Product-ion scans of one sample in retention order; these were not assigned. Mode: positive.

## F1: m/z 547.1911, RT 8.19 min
  173.0165|3
  233.0738|18
  234.0502|4
  250.8693|5
  269.8703|3
  305.1258|8
  336.9934|11
  337.0515|13
  337.1003|100
  338.0167|5
  338.1028|14
  339.1064|6
  344.1502|6
  351.1596|5
  360.2906|6
  434.8291|7
  435.2524|4
  487.3011|8

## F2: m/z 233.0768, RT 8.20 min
  123.1228|5
  173.1292|6
  233.0757|100

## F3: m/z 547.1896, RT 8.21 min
  151.0755|3
  233.0704|10
  233.1207|2
  296.8945|7
  299.0037|6
  333.7564|5
  337.1051|100
  338.0310|6
  338.1060|11
  343.2151|10
  350.1909|4
  369.2448|5
  435.0216|3
  445.4247|8
  509.1704|8
  528.1030|4

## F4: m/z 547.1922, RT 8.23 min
  195.1058|18
  233.0709|12
  272.0168|14
  331.3158|14
  337.0431|11
  337.1142|100
  338.0591|20
  338.0864|11
  365.1387|19
  462.2993|8
  503.0133|11
  513.3306|9
  545.3401|20

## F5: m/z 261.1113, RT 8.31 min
  184.0971|17
  261.1119|100

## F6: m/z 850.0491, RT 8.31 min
  227.9216|11
  246.9244|11
  297.9154|11
  299.9273|11
  325.1982|13
  337.0985|15
  393.2580|11
  408.2424|14
  460.9873|11
  477.3311|13
  551.9791|11
  563.9678|19
  583.9457|14
  675.9351|11
  807.9082|12
  808.0012|100
  809.0087|12
  850.0382|50

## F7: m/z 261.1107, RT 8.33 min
  183.1262|100
  210.7659|43
  222.0483|80

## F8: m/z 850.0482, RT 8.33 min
  115.1114|13
  250.9329|15
  297.1322|11
  305.0813|14
  337.1060|24
  338.0733|12
  344.7563|12
  430.3748|12
  451.9233|12
  675.9106|12
  675.9626|20
  807.8696|23
  807.9854|100
  808.9325|14
  809.0099|27
  810.0079|12
  847.6658|14
  850.0358|46

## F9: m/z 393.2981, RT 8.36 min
  82.9427|4
  133.0941|2
  169.0426|2
  226.9521|2
  255.0567|2
  319.3022|2
  334.1908|2
  334.9781|3
  337.0320|2
  337.0634|4
  337.1033|16
  338.0747|3
  338.1042|5
  341.2283|1
  393.2950|100

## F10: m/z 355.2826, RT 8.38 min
  105.0284|42
  245.2330|48
  296.1997|28
  298.9967|28
  313.3135|40
  326.3260|28
  331.2931|100
  332.3002|28
  353.2743|40

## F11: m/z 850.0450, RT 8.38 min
  172.0369|10
  217.0744|10
  238.1827|10
  297.9760|11
  317.9326|10
  320.9255|10
  328.9627|15
  337.0959|19
  365.1291|10
  431.9492|11
  523.9221|12
  563.9744|10
  655.9375|11
  675.9780|11
  676.2772|10
  807.9958|100
  809.0363|15
  850.0375|41

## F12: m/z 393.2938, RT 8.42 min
  149.0231|9
  149.1348|7
  150.0274|15
  158.9597|10
  167.0305|18
  168.0314|12
  197.0807|8
  261.1436|10
  307.8670|8
  325.2126|12
  329.9446|7
  337.1087|62
  390.1827|7
  391.2059|3
  391.2819|29
  391.3372|11
  393.2890|100

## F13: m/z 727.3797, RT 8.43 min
  208.8980|8
  218.9115|7
  241.0320|6
  249.1468|5
  337.0523|10
  337.1075|100
  338.1112|23
  339.0999|9
  356.2758|6
  365.1377|11
  375.2117|6
  391.2823|11
  392.2817|9
  415.2689|5
  420.2643|5
  448.2790|6
  459.1530|5
  725.5406|5

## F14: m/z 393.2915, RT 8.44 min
  80.9475|8
  149.0169|7
  279.1388|13
  279.1678|8
  280.1673|7
  281.1617|9
  289.2563|9
  327.2054|5
  335.8774|5
  337.0383|9
  337.1083|67
  339.9083|4
  391.2234|18
  391.2782|100
  393.2962|96

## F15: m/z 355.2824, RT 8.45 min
  117.0605|100
  131.0862|53
  160.8793|87
  308.9017|76
  331.2710|47
  331.2997|86
  349.3173|63
  353.1963|94
  353.2365|74

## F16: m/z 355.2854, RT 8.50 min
  95.0888|100
  188.9051|99
  226.9304|40
  234.0293|31
  252.8718|25
  313.1971|41
  319.0124|26
  331.2914|55
  332.2975|95
  349.1934|52

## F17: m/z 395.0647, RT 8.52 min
  83.0565|8
  151.0264|14
  175.1432|7
  189.1088|8
  284.2201|6
  337.0970|100
  338.0996|9
  338.3222|6
  354.1890|8
  373.2229|12
  379.3219|5
  390.1205|6
  393.2174|7
  393.2595|37
  393.2926|65

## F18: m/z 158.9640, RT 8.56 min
  90.0586|15
  90.9492|20
  90.9787|100
  98.0952|4
  100.1135|13
  113.0309|12
  113.1220|16
  114.0910|16
  125.0713|12
  135.9765|11
  141.0907|13

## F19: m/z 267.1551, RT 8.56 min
  105.0301|12
  151.1499|11
  155.0946|15
  251.1999|11
  267.1523|100

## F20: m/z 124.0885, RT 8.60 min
  95.0771|23
  115.9608|5
  124.0874|100

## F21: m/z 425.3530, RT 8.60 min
  86.1059|32
  107.1412|25
  184.8876|34
  198.9900|42
  243.1752|28
  283.8408|32
  293.1855|31
  308.0568|33
  311.1212|34
  312.1001|25
  365.0836|28
  365.1360|100
  422.4453|16
  423.1739|22
  423.2017|33
  423.2489|33

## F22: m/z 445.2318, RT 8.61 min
  85.0734|18
  233.0799|22
  259.1142|10
  271.1805|14
  315.0913|45
  315.1333|21
  335.7015|9
  341.0112|21
  343.1591|16
  371.1553|12
  374.9600|25
  389.1747|12
  390.0979|13
  439.1053|13
  443.1754|17
  443.3159|74
  443.3454|73
  445.2273|100

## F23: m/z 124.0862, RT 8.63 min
  124.0461|13
  124.0865|100
  124.1769|5

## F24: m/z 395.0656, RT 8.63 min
  82.9489|17
  182.8676|11
  233.0515|13
  302.8131|7
  324.9427|11
  337.0485|35
  337.1030|100
  337.1415|4
  338.0479|10
  338.1106|23
  338.8318|3
  375.2553|13
  393.2213|11
  393.2826|59

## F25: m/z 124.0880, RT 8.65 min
  123.0849|5
  123.9588|9
  124.0348|20
  124.0867|100

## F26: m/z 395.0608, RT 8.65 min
  80.9507|15
  261.1240|14
  337.0500|27
  337.1054|100
  338.1118|39
  374.2058|13
  393.2133|7
  393.3015|84

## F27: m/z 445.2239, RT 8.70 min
  80.9484|57
  82.9401|37
  179.0594|47
  233.0839|45
  248.1212|28
  259.0130|44
  259.0413|98
  296.1908|27
  315.1160|37
  316.1112|53
  319.0279|30
  338.0869|53
  371.1609|41
  389.1711|100
  442.2599|40
  443.2623|37
  443.3093|78
  443.3503|60

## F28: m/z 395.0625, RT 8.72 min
  90.9790|13
  173.1202|12
  199.1649|12
  223.0993|10
  244.8199|6
  255.0625|13
  336.9720|10
  337.0237|10
  337.0644|44
  337.1016|85
  338.0323|8
  338.0980|7
  339.1152|12
  393.1896|7
  393.3005|100

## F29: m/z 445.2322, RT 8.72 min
  132.9742|17
  177.0235|14
  233.0845|15
  243.8927|3
  259.0167|10
  259.0394|17
  290.9313|8
  306.2611|7
  310.9799|14
  315.0920|16
  331.2537|4
  337.0955|8
  389.1341|15
  443.1790|10
  443.3260|21
  445.2291|100

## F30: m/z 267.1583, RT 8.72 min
  99.0424|24
  207.0908|100
  249.1502|78

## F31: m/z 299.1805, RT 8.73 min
  141.0525|17
  151.1463|11
  163.9017|12
  170.1276|17
  233.0786|11
  241.1236|9
  243.2144|10
  245.2182|14
  269.9307|19
  299.1813|100

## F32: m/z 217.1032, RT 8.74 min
  132.9917|14
  139.0720|12
  217.1061|100

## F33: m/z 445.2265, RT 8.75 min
  218.9230|11
  259.0243|18
  294.9308|10
  333.0831|7
  347.2086|10
  358.9875|10
  359.0239|8
  360.0291|10
  387.0630|8
  389.1709|29
  389.2065|13
  438.1521|10
  442.2426|5
  443.2184|6
  443.2853|11
  443.3390|50
  445.2258|100

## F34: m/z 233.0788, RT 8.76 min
  233.0263|11
  233.0776|100
  233.1469|10

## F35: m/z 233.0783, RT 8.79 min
  107.9701|20
  179.0996|17
  190.8949|12
  221.9165|19
  233.0756|100

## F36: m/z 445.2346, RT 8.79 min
  163.0530|15
  179.0718|16
  179.1461|21
  180.0723|12
  184.8848|18
  197.0821|24
  302.9665|11
  333.0973|15
  342.7681|17
  360.0219|19
  361.0427|10
  389.0765|12
  389.1738|11
  405.0019|13
  407.4467|13
  443.2916|16
  443.3270|21
  445.2311|100

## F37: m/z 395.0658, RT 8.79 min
  80.9314|12
  141.0942|16
  151.0853|17
  199.1000|24
  276.2253|13
  336.0718|12
  337.1029|100
  338.0327|13
  338.0952|20
  339.1121|15
  377.2937|10
  393.2375|11
  393.2907|66

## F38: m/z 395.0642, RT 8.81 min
  191.0052|9
  337.1023|100
  337.1941|12
  338.0240|8
  338.1033|14
  339.1121|6
  392.2386|11
  393.2281|7
  393.2880|22

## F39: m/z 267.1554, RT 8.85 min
  168.9671|6
  205.1846|3
  206.0867|5
  226.2562|12
  267.1524|100

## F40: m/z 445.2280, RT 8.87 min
  130.9534|60
  156.1139|100
  177.0290|71
  179.0671|56
  223.0993|48
  233.0771|62
  233.0979|64
  241.0478|45
  258.9906|93
  259.0322|92
  281.1388|47
  316.1138|88
  333.0868|82
  386.1805|34
  389.1652|21
  443.2613|63
  443.3398|95

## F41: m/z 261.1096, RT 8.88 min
  259.1192|8
  261.1078|100

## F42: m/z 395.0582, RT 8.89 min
  80.9490|10
  83.0593|9
  99.1136|9
  315.3003|8
  337.0187|8
  337.0613|14
  337.1028|100
  338.0932|23
  338.1297|18
  338.3460|8
  338.9686|10
  339.0533|8
  339.0848|12
  339.1121|12
  349.2032|8
  372.1282|9
  393.2794|25
  393.3008|25

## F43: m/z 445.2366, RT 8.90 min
  130.1204|14
  132.0981|12
  132.9855|21
  179.0576|13
  179.0700|11
  221.9273|12
  233.0733|31
  259.0182|14
  333.0832|15
  343.1363|12
  354.9791|11
  386.1799|13
  389.1011|17
  442.3273|12
  443.2487|12
  443.2859|17
  443.3348|55
  445.2316|100

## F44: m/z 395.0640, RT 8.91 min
  157.0773|13
  179.1217|11
  226.0787|8
  226.9525|15
  241.0740|8
  271.1166|10
  281.1345|10
  336.9655|13
  337.0109|8
  337.1031|100
  338.0521|11
  338.1033|37
  347.9669|9
  348.9991|9
  355.1575|8
  377.3374|8
  393.2495|15
  393.2991|32

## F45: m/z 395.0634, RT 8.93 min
  80.9524|19
  149.0241|14
  302.2368|13
  327.2304|8
  334.2919|9
  337.0496|7
  337.0963|100
  338.1046|36
  357.1974|10
  359.0945|17
  379.2994|7
  393.1968|10
  393.2260|14
  393.2756|41

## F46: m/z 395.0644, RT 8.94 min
  158.9672|15
  164.9252|15
  176.0838|7
  259.0500|16
  291.1591|11
  333.3036|7
  335.2422|9
  337.0254|16
  337.1035|100
  338.1133|40
  345.9473|8
  350.2052|12
  350.7786|13
  393.2569|21
  393.2933|32

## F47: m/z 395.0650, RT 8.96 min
  80.9388|15
  239.1842|6
  241.0001|12
  241.1736|8
  271.2609|5
  337.0676|22
  337.1056|100
  337.8299|2
  338.0177|9
  338.0996|3
  339.1107|7
  356.1304|5
  392.1986|3
  393.2356|15
  393.2876|37

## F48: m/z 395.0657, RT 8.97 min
  175.0372|10
  179.1468|8
  228.0072|12
  277.0117|10
  321.1428|9
  335.1533|5
  335.9835|3
  336.9714|11
  337.1028|100
  338.0541|7
  338.1070|18
  349.1811|6
  354.9877|8
  393.1452|10
  393.2258|6
  393.2879|25
  393.3402|6

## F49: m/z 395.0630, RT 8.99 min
  80.9483|19
  189.0379|10
  197.8882|14
  205.0662|11
  271.0488|11
  281.8986|11
  294.1060|11
  327.2271|15
  330.1577|10
  336.9973|9
  337.0440|13
  337.0966|100
  337.2086|8
  338.0961|27
  338.1267|14
  339.0489|13
  393.2176|15
  393.2959|73

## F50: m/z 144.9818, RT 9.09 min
  103.9529|6
  121.9313|8
  121.9677|100
  131.9584|9
  133.9469|4
  144.9806|96

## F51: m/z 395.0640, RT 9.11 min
  81.0666|6
  97.0836|7
  123.0354|5
  149.0177|5
  172.0687|5
  176.0229|5
  176.0673|5
  185.1007|5
  258.8878|5
  297.0064|6
  335.1660|9
  337.0999|100
  338.0126|5
  338.0616|5
  338.1052|18
  339.0939|5
  393.2251|7
  393.3004|43

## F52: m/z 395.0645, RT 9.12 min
  97.1065|7
  109.0999|5
  128.9542|7
  191.0318|7
  221.2029|7
  226.9565|5
  230.0240|6
  249.0249|5
  261.1045|6
  337.0497|5
  337.1101|100
  338.1071|8
  377.3171|6
  379.2124|5
  393.1765|6
  393.2360|6
  393.2953|22
  395.0652|6

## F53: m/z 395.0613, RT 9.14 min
  161.1283|10
  169.0401|9
  200.1255|5
  326.9331|6
  327.2202|7
  335.9984|7
  337.1042|100
  338.1046|12
  338.3369|8
  339.1302|9
  351.1390|9
  360.9975|12
  372.2065|7
  377.2260|11
  393.2011|11
  393.2338|7
  393.2997|32
  395.0649|7

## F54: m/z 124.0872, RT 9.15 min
  123.9573|15
  124.0587|8
  124.0874|100
  124.4005|3

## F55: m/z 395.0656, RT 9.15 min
  97.1042|7
  159.1080|10
  174.1321|7
  181.0997|6
  231.0934|9
  239.8365|4
  266.7999|5
  273.0982|6
  313.9242|4
  335.2641|9
  337.0548|14
  337.1028|100
  338.1058|18
  379.2868|6
  393.1690|9
  393.1992|11
  393.2394|8
  393.3021|16

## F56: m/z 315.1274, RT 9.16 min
  80.9495|20
  118.1091|14
  149.0156|17
  149.0320|21
  149.0599|100
  150.0568|18
  170.9220|13
  196.0990|11
  313.1881|6

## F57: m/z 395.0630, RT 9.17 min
  121.1019|7
  147.1035|4
  158.9138|7
  159.0963|6
  191.0277|9
  241.2007|7
  249.1334|9
  255.2068|7
  335.2172|8
  337.0187|6
  337.0587|18
  337.1067|100
  338.1096|36
  339.1083|12
  350.1502|5
  377.3240|7
  393.2111|8
  393.2965|32

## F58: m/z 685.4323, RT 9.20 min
  117.0891|6
  159.1420|6
  170.9695|4
  175.1434|6
  196.8590|7
  261.0992|5
  345.1889|7
  355.0644|5
  366.1483|7
  367.1127|7
  367.1405|5
  373.0779|7
  397.2949|4
  405.3541|6
  429.3359|5
  599.9431|4
  681.9822|5
  685.4261|100

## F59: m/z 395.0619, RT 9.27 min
  80.9477|6
  99.1071|6
  135.1013|6
  147.1185|9
  175.0970|9
  226.1123|9
  256.2061|6
  330.0012|5
  337.0501|6
  337.0991|100
  338.0985|16
  354.9799|6
  373.2184|6
  377.3142|6
  393.1681|5
  393.2381|9
  393.2790|10
  393.3075|14

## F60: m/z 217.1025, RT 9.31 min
  80.9497|63
  90.9724|100

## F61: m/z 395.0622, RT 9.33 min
  80.9447|9
  109.0966|9
  190.0088|7
  191.9037|7
  225.1063|11
  294.9077|6
  305.1541|7
  337.0935|100
  338.1100|42
  377.2584|4
  378.3295|7
  379.2983|6
  393.2146|10
  393.2741|13
  393.3075|8

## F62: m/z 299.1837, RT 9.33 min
  80.9542|6
  137.1291|14
  183.1375|8
  239.1316|10
  299.1801|100

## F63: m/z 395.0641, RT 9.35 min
  140.0677|12
  203.0616|8
  208.9647|8
  250.1448|7
  259.0851|8
  285.0377|6
  321.3094|4
  334.0385|4
  337.1022|100
  338.0016|12
  338.0539|6
  338.0989|31
  338.1326|8
  359.1926|4
  377.3255|5
  379.2865|4
  379.3266|4
  393.2826|24

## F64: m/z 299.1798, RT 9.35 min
  109.1026|57
  168.0531|84
  184.1410|47
  184.8903|48
  192.0566|36
  194.1612|47
  225.1090|97
  230.9821|57
  253.1998|42
  279.2172|43
  283.1580|100

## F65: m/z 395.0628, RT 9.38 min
  190.8989|7
  190.9745|6
  200.9539|7
  225.8826|5
  243.1758|7
  253.1120|9
  257.1217|6
  275.0988|5
  281.2040|6
  310.8142|7
  337.1046|100
  337.7477|7
  338.1072|27
  339.0404|6
  353.0036|8
  393.2437|6
  393.2857|6
  393.3134|15

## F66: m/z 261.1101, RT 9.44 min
  179.1051|86
  203.0683|39
  219.1314|53
  245.0437|32
  259.1323|100

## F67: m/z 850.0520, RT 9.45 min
  81.0624|14
  175.0948|16
  236.9663|12
  290.2381|12
  299.9219|13
  325.2680|13
  429.2183|11
  459.9457|15
  583.9601|22
  675.9316|13
  675.9935|20
  677.9609|11
  807.8723|12
  807.9244|25
  807.9993|100
  808.9733|16
  809.0160|25
  850.0540|43

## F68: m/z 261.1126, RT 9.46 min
  240.9876|11
  259.0972|8
  261.1109|100

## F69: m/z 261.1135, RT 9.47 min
  200.0971|8
  221.8460|3
  261.1122|100

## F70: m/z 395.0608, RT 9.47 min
  259.0858|6
  265.1468|6
  281.1351|4
  309.2023|4
  327.2184|9
  333.2348|3
  334.8291|6
  335.1377|5
  337.0287|6
  337.1058|100
  338.1195|8
  339.2071|4
  351.1683|6
  379.2949|4
  393.1798|7
  393.2186|9
  393.3021|30

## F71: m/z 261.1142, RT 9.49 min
  196.9765|14
  261.1152|100

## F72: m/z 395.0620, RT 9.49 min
  173.1296|8
  187.0056|15
  209.0651|4
  225.1025|15
  229.1337|11
  241.1958|7
  278.7838|5
  311.2809|8
  336.9934|12
  337.1057|100
  338.1136|29
  339.1283|9
  340.0919|7
  380.0610|4
  392.0620|4
  392.8511|7
  393.3050|29

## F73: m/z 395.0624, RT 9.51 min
  80.9441|6
  107.9625|7
  158.9431|10
  190.9865|8
  225.0674|5
  262.1008|6
  277.1327|6
  331.1742|4
  336.9684|10
  337.0060|7
  337.0304|4
  337.1059|100
  338.0664|5
  338.1135|12
  349.0896|5
  375.1712|5
  393.2053|5
  393.2786|15

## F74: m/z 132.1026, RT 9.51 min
  121.9681|26
  132.1031|100

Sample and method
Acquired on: maXis
Run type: blank
Method: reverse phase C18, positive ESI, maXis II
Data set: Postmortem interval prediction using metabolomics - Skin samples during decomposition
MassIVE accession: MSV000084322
